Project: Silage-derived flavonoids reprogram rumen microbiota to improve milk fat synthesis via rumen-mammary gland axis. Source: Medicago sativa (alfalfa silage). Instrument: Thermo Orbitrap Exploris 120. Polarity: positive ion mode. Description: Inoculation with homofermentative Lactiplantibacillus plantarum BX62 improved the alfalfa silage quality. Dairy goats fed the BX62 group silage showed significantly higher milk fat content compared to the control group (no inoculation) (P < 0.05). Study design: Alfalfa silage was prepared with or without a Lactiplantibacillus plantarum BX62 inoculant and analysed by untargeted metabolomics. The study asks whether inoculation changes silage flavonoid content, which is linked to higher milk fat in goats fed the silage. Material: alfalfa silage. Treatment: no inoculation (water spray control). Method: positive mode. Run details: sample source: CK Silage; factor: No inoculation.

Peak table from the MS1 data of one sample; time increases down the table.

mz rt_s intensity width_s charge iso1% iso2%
98.975 2 4.1e6 1 - - -
98.975 3 4.2e6 4 - - -
70.013 5 8.1e6 4 - - -
81.520 8 6.0e6 6 - - -
102.091 8 6.0e6 3 - - -
98.975 9 4.2e6 6 - - -
102.091 10 5.8e6 3 - - -
102.091 15 6.3e6 5 - - -
101.007 17 3.9e6 4 - - -
82.997 18 2.4e6 1 - - -
219.108 18 5.9e6 2 1 13 15
319.196 18 2.8e6 3 1 25 -
145.035 18 2.8e6 2 - - -
94.045 19 7.6e6 1 - - -
173.029 19 6.5e6 3 1 10 17
159.050 19 4.3e6 3 - - -
245.050 19 4.1e6 3 1 18 17
175.045 19 3.5e6 3 - - -
217.075 19 3.3e6 3 - - -
307.012 19 2.3e6 2 - - -
227.040 19 1.8e6 3 - - -
273.030 19 1.7e6 3 - - -
215.040 19 1.6e6 3 - - -
274.969 19 1.3e6 1 - - -
191.040 19 1.3e6 3 - - -
317.018 19 1.2e6 3 - - -
166.051 19 8.4e6 3 1 11 14
182.066 19 4.2e6 3 - - -
263.134 19 2.1e6 2 - - -
244.103 19 2.1e6 2 - - -
160.045 19 2.1e6 3 - - -
202.092 19 2.0e6 3 - - -
157.034 19 1.3e6 3 - - -
403.166 19 1.3e6 2 - - -
315.077 19 1.2e6 2 - - -
468.023 19 8.1e6 2 - - -
162.030 19 7.9e6 3 1 17 -
202.056 19 7.7e6 3 1 14 14
343.109 19 7.4e6 2 1 36 24
179.040 19 6.5e6 3 1 15 15
116.986 19 6.4e6 3 - - -
283.000 19 5.3e6 2 - - -
425.011 19 4.8e6 2 - - -
345.018 19 4.4e6 2 1 23 -
344.022 19 4.2e6 2 - - -
361.119 19 3.4e6 2 1 36 33
426.012 19 3.3e6 2 - - -
179.076 19 3.1e6 2 - - -
200.059 19 3.1e6 3 - - -
177.043 19 3.0e6 3 - - -
177.007 19 3.0e6 3 - - -
427.010 19 3.0e6 2 1 39 -
141.040 19 2.8e6 3 - - -
367.021 19 2.2e6 2 - - -
385.031 19 2.0e6 2 - - -
568.025 19 2.0e6 1 - - -
156.050 19 1.9e6 3 - - -
301.061 19 1.9e6 2 - - -
72.009 19 1.6e6 3 - - -
90.028 19 1.6e6 3 - - -
214.092 19 1.4e6 3 - - -
385.068 19 1.4e6 2 - - -
526.014 19 1.2e6 2 - - -
256.964 20 1.0e7 2 - - -
79.018 20 9.4e6 2 - - -
469.020 20 9.1e6 2 1 44 23
382.999 20 7.2e6 2 1 42 28
72.028 20 6.8e6 2 - - -
282.014 20 6.6e6 2 1 22 -
340.987 20 6.6e6 2 1 36 30
71.530 20 6.2e6 3 - - -
200.023 20 5.3e6 3 1 12 -
219.054 20 5.2e6 3 - - -
483.000 20 5.2e6 2 - - -
89.545 20 3.6e6 2 - - -
91.045 20 3.6e6 3 - - -
398.976 20 3.5e6 2 - - -
277.008 20 3.3e6 2 - - -
103.560 20 3.2e6 2 - - -
484.998 20 3.0e6 2 - - -
484.001 20 2.9e6 2 - - -
274.975 20 2.7e6 1 - - -
95.044 20 2.5e6 2 - - -
301.008 20 2.3e6 2 - - -
525.012 20 2.2e6 1 - - -
91.036 20 2.1e6 3 - - -
144.069 20 2.1e6 2 - - -
137.029 20 2.0e6 3 - - -
567.023 20 2.0e6 1 - - -
307.062 20 1.9e6 2 - - -
247.015 20 1.8e6 2 - - -
569.023 20 1.8e6 1 - - -
198.061 20 1.8e6 3 - - -
139.018 20 1.8e6 3 - - -
219.090 20 1.6e6 3 - - -
305.038 20 1.5e6 2 - - -
141.051 20 1.5e6 2 - - -
401.009 20 1.5e6 1 - - -
319.055 20 1.5e6 1 - - -
117.022 20 1.5e6 2 - - -
265.025 20 1.5e6 2 - - -
122.537 20 1.5e6 4 - - -
118.035 20 1.4e6 2 - - -
219.018 20 1.4e6 2 - - -
527.011 20 1.3e6 1 - - -
75.029 20 1.2e6 2 - - -
102.553 20 5.5e6 3 - - -
75.032 20 5.4e6 3 - - -
329.104 20 3.5e6 1 1 31 -
315.089 20 3.1e6 1 1 27 -
70.514 20 2.8e6 2 - - -
338.964 20 2.8e6 1 - - -
84.037 20 2.6e6 3 - - -
91.014 20 2.5e6 2 - - -
158.012 20 2.3e6 3 - - -
71.531 20 1.7e6 3 - - -
245.081 20 1.6e6 2 - - -
289.061 20 1.4e6 2 - - -
78.529 20 1.4e6 3 - - -
92.025 20 1.4e6 2 - - -
307.073 20 1.4e6 1 - - -
94.545 20 1.3e6 3 - - -
94.547 20 1.2e6 2 - - -
130.086 20 9.3e6 2 - - -
134.045 20 7.5e6 1 - - -
322.986 20 6.1e6 2 - - -
229.103 20 6.0e6 2 - - -
215.088 20 3.3e6 3 - - -
115.086 20 3.0e6 2 - - -
323.988 20 2.5e6 1 - - -
420.964 20 1.6e6 1 - - -
422.988 20 1.5e6 1 - - -
263.061 21 4.5e6 2 - - -
148.060 21 4.3e6 1 - - -
249.028 21 2.6e6 2 - - -
249.045 21 2.3e6 2 - - -
294.929 21 1.5e6 2 - - -
215.051 21 7.7e6 2 - - -
271.007 21 3.5e6 2 - - -
376.929 21 3.0e6 2 - - -
158.030 21 2.5e6 2 - - -
253.991 21 2.5e6 2 - - -
291.947 21 1.8e6 1 - - -
219.027 22 9.4e6 3 1 7 7
114.893 22 6.6e6 2 - - -
185.069 22 5.8e6 3 1 7 -
209.957 22 5.7e6 2 - - -
171.053 22 4.9e6 3 - - -
308.963 22 2.1e6 2 - - -
394.981 22 1.3e6 2 - - -
253.007 22 1.2e6 2 - - -
171.017 22 8.5e6 3 - - -
247.912 22 4.3e6 2 - - -
151.951 22 4.2e6 2 - - -
234.917 22 3.0e6 2 - - -
223.972 22 2.7e6 2 - - -
261.928 22 1.9e6 2 - - -
242.967 22 1.8e6 2 - - -
138.938 22 1.8e6 2 - - -
306.949 22 1.7e6 2 - - -
324.950 22 1.7e6 2 - - -
353.976 22 1.7e6 2 - - -
332.894 22 1.7e6 2 - - -
406.940 22 1.6e6 2 - - -
300.905 22 1.6e6 2 - - -
167.965 22 1.6e6 2 - - -
321.845 22 1.4e6 2 - - -
282.905 22 1.4e6 2 - - -
212.956 22 1.2e6 2 - - -
179.982 22 8.1e6 2 - - -
223.025 22 6.5e6 2 - - -
168.949 22 3.1e6 2 - - -
396.982 22 3.1e6 2 - - -
336.960 22 2.4e6 2 - - -
231.988 22 2.3e6 2 - - -
378.982 22 2.3e6 2 - - -
273.121 22 2.2e6 2 - - -
354.960 22 2.2e6 2 - - -
293.954 22 1.9e6 2 - - -
365.987 22 1.5e6 2 - - -
222.988 22 1.4e6 2 - - -
198.053 23 9.1e6 2 - - -
185.998 23 8.2e6 2 - - -
249.037 23 7.8e6 2 - - -
191.032 23 6.1e6 2 - - -
222.020 23 5.0e6 2 - - -
241.965 23 4.8e6 2 - - -
204.009 23 4.5e6 2 - - -
217.068 23 3.8e6 4 - - -
399.009 23 2.6e6 2 - - -
193.981 23 2.4e6 1 - - -
161.021 23 2.4e6 2 - - -
393.034 23 1.2e6 2 - - -
212.068 23 5.6e6 2 - - -
395.095 23 4.3e6 3 - - -
193.998 23 3.7e6 2 - - -
279.048 23 3.3e6 3 - - -
303.111 23 2.8e6 2 2 56 -
366.125 23 2.3e6 2 - - -
349.109 23 2.1e6 2 - - -
226.584 23 1.9e6 3 - - -
183.055 23 9.0e6 1 - - -
195.086 23 8.2e6 2 - - -
319.106 23 7.5e6 2 - - -
81.033 23 7.1e6 2 - - -
471.156 23 6.7e6 2 1 31 -
109.028 23 5.6e6 4 - - -
420.171 23 4.7e6 2 - - -
216.071 23 4.1e6 2 - - -
392.140 23 3.9e6 2 - - -
365.085 23 3.4e6 3 - - -
341.156 23 3.2e6 1 - - -
251.019 23 3.1e6 2 - - -
369.124 23 2.8e6 2 - - -
159.063 23 2.7e6 1 - - -
269.135 23 2.7e6 2 - - -
241.103 23 2.1e6 2 - - -
274.105 23 2.0e6 2 - - -
337.098 23 1.9e6 3 - - -
240.038 23 1.3e6 2 - - -
244.103 24 6.0e6 2 - - -
78.529 24 5.9e6 2 - - -
214.039 24 5.6e6 2 - - -
343.171 24 5.5e6 1 - - -
295.087 24 4.8e6 2 - - -
256.103 24 4.7e6 2 - - -
168.042 24 4.6e6 3 - - -
394.155 24 4.2e6 2 - - -
218.087 24 4.0e6 2 - - -
186.061 24 4.0e6 2 - - -
415.175 24 4.0e6 1 - - -
315.140 24 3.7e6 1 - - -
387.144 24 3.5e6 1 - - -
149.059 24 3.1e6 1 - - -
121.047 24 3.1e6 1 - - -
87.534 24 2.9e6 2 - - -
246.099 24 2.8e6 1 - - -
110.550 24 2.6e6 1 - - -
202.074 24 2.4e6 1 - - -
155.055 24 2.3e6 2 - - -
372.198 24 2.3e6 1 - - -
129.545 24 2.3e6 3 - - -
346.244 24 2.2e6 2 - - -
150.559 24 2.2e6 3 - - -
290.108 24 2.1e6 2 - - -
138.550 24 2.1e6 3 - - -
255.119 24 2.0e6 3 - - -
95.523 24 2.0e6 2 - - -
345.150 24 1.9e6 1 - - -
228.072 24 1.9e6 2 - - -
313.152 24 1.8e6 2 - - -
151.057 24 1.7e6 2 - - -
354.079 24 1.6e6 1 - - -
234.573 24 1.6e6 2 - - -
436.149 24 1.5e6 1 - - -
235.066 24 1.5e6 2 - - -
113.071 24 1.2e6 1 - - -
216.054 24 9.2e6 2 - - -
191.023 24 6.5e6 2 - - -
203.112 24 5.9e6 3 - - -
145.099 24 5.2e6 2 - - -
159.033 24 5.0e6 2 - - -
205.056 24 4.8e6 2 - - -
172.045 24 4.7e6 5 - - -
159.050 24 4.5e6 2 - - -
175.037 24 4.2e6 3 - - -
232.049 24 4.0e6 2 - - -
108.039 24 3.9e6 2 - - -
232.103 24 3.7e6 3 - - -
240.108 24 3.7e6 2 - - -
219.071 24 3.6e6 1 - - -
353.183 24 3.5e6 2 - - -
400.068 24 3.4e6 1 - - -
230.087 24 3.3e6 2 - - -
256.085 24 2.7e6 1 - - -
115.024 24 2.7e6 1 - - -
189.061 24 2.6e6 2 - - -
271.096 24 2.5e6 2 - - -
351.070 24 2.5e6 2 - - -
146.539 24 2.3e6 3 - - -
98.025 24 2.3e6 2 - - -
262.060 24 2.2e6 1 - - -
180.100 24 2.1e6 3 - - -
275.208 24 2.0e6 2 - - -
361.128 24 2.0e6 1 - - -
336.096 24 1.8e6 2 - - -
360.224 24 1.8e6 2 - - -
438.129 24 1.8e6 2 - - -
273.112 24 1.7e6 1 - - -
126.022 24 1.7e6 2 - - -
385.102 24 1.7e6 1 - - -
487.133 24 1.7e6 3 - - -
248.080 24 1.7e6 2 - - -
186.043 24 1.6e6 2 - - -
286.150 24 1.6e6 2 - - -
388.175 24 1.5e6 1 - - -
183.112 24 1.5e6 12 - - -
125.025 24 1.5e6 2 - - -
290.091 24 1.4e6 1 - - -
318.104 24 1.3e6 2 - - -
408.118 24 1.2e6 2 - - -
293.054 25 1.0e7 2 - - -
140.002 25 1.0e7 3 - - -
112.050 25 8.7e6 3 - - -
98.975 25 8.5e6 2 - - -
246.065 25 8.2e6 2 - - -
244.049 25 5.8e6 2 - - -
233.050 25 5.0e6 3 - - -
175.027 25 4.6e6 2 - - -
158.996 25 4.3e6 2 - - -
219.018 25 4.1e6 2 - - -
86.517 25 3.8e6 2 - - -
126.066 25 3.7e6 6 - - -
217.128 25 3.6e6 4 - - -
191.040 25 3.5e6 2 - - -
221.033 25 3.5e6 2 - - -
367.109 25 3.4e6 2 - - -
323.064 25 3.1e6 2 - - -
273.192 25 3.1e6 3 - - -
402.191 25 3.0e6 2 - - -
263.053 25 3.0e6 3 - - -
307.088 25 2.8e6 2 - - -
383.086 25 2.8e6 2 - - -
99.033 25 2.7e6 2 - - -
188.023 25 2.7e6 3 - - -
331.171 25 2.6e6 2 - - -
235.048 25 2.6e6 5 - - -
146.092 25 2.5e6 2 - - -
264.075 25 2.5e6 1 - - -
119.039 25 2.5e6 7 - - -
285.112 25 2.3e6 2 - - -
167.052 25 2.3e6 2 - - -
323.194 25 2.2e6 2 - - -
263.061 25 2.1e6 2 - - -
311.065 25 2.1e6 2 - - -
440.145 25 2.0e6 2 - - -
107.031 25 2.0e6 2 - - -
145.133 25 2.0e6 3 - - -
306.086 25 1.9e6 2 - - -
219.054 25 1.9e6 4 - - -
218.033 25 1.8e6 2 - - -
424.149 25 1.7e6 2 - - -
263.044 25 1.5e6 3 - - -
207.017 25 1.4e6 2 - - -
202.039 25 1.4e6 2 - - -
361.182 25 1.4e6 1 - - -
205.118 25 1.4e6 2 - - -
241.058 25 1.3e6 3 - - -
395.169 25 1.2e6 3 - - -
363.144 25 1.2e6 1 - - -
219.109 25 7.2e6 3 - - -
303.228 25 4.5e6 2 - - -
219.134 25 4.5e6 5 - - -
170.012 25 3.7e6 2 - - -
255.145 25 3.2e6 20 - - -
278.091 25 3.2e6 2 - - -
174.112 25 3.1e6 5 - - -
289.187 25 3.0e6 3 - - -
127.028 25 2.8e6 2 - - -
279.039 25 2.6e6 2 - - -
94.515 25 2.5e6 2 - - -
208.014 25 2.4e6 2 - - -
404.208 25 2.4e6 1 - - -
454.160 25 2.4e6 2 - - -
377.159 25 2.3e6 1 - - -
202.082 25 2.3e6 5 - - -
203.040 25 2.2e6 1 - - -
408.171 25 1.9e6 2 - - -
154.086 25 1.8e6 3 - - -
390.191 25 1.6e6 1 - - -
388.229 25 1.6e6 1 - - -
236.149 25 1.4e6 5 - - -
163.044 25 1.3e6 2 - - -
236.113 25 1.3e6 7 - - -
259.096 25 1.2e6 2 - - -
230.070 25 9.9e6 2 - - -
187.108 25 8.0e6 4 - - -
213.123 25 7.7e6 5 - - -
203.150 25 7.0e6 14 - - -
255.074 25 5.8e6 4 - - -
418.222 25 5.5e6 2 - - -
260.197 25 5.2e6 10 - - -
148.042 25 3.8e6 6 - - -
416.207 25 3.6e6 2 - - -
203.103 25 3.6e6 3 - - -
402.245 25 3.5e6 2 - - -
320.101 25 3.4e6 2 - - -
246.181 25 3.0e6 20 - - -
106.023 25 2.9e6 2 - - -
275.053 25 2.8e6 4 - - -
231.018 25 2.3e6 2 - - -
400.230 25 2.3e6 3 - - -
304.124 25 2.1e6 2 - - -
136.076 25 1.7e6 4 - - -
321.059 25 1.6e6 6 - - -
350.112 25 1.5e6 4 - - -
316.233 25 1.3e6 2 - - -
162.076 25 1.3e6 4 - - -
301.143 26 5.8e6 2 - - -
345.187 26 4.4e6 2 - - -
